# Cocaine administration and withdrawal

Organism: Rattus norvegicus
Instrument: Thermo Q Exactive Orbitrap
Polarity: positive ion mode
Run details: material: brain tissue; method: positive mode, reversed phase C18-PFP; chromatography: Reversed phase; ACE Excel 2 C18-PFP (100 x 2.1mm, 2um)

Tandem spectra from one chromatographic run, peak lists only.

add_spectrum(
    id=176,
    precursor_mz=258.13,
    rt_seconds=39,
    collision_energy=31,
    MZ=[104.13],
    int=[1.00]
)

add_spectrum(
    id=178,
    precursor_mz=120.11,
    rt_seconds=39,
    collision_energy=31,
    MZ=[74.13,102.07],
    int=[0.89,1.00]
)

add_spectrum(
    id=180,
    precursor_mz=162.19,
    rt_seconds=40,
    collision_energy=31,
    MZ=[60.09,85.11,102.18,103.09,104.07],
    int=[1.00,0.07,0.34,0.98,0.05]
)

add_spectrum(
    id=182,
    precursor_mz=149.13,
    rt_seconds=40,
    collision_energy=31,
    MZ=[102.19,130.04,131.15],
    int=[0.18,1.00,0.10]
)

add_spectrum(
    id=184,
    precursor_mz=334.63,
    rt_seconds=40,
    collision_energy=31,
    MZ=[99.08,148.12,163.05,173.01,243.05,261.05],
    int=[0.08,0.07,0.06,0.20,0.06,1.00]
)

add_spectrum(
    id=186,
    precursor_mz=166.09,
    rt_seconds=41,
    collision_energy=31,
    MZ=[56.15,74.12,75.09,102.15,131.13,147.93,149.01],
    int=[0.05,0.34,1.00,0.05,0.06,0.07,0.75]
)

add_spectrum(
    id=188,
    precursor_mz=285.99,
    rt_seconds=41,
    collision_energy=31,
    MZ=[267.98],
    int=[1.00]
)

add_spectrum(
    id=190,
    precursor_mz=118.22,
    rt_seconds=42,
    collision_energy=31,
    MZ=[59.14,60.16,72.18,100.12,118.15],
    int=[0.41,1.00,0.07,0.05,0.20]
)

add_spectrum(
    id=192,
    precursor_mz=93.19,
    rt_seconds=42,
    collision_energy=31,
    MZ=[57.14,75.19],
    int=[0.07,1.00]
)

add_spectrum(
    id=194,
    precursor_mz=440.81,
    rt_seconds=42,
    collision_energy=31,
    MZ=[261.01,278.28,278.94,324.95,342.83,422.88],
    int=[0.62,0.04,0.47,0.19,0.05,1.00]
)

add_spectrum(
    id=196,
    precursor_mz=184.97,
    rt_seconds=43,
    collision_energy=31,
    MZ=[75.09,93.13],
    int=[0.04,1.00]
)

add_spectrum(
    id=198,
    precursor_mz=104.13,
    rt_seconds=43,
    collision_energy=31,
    MZ=[58.16,86.18],
    int=[0.20,1.00]
)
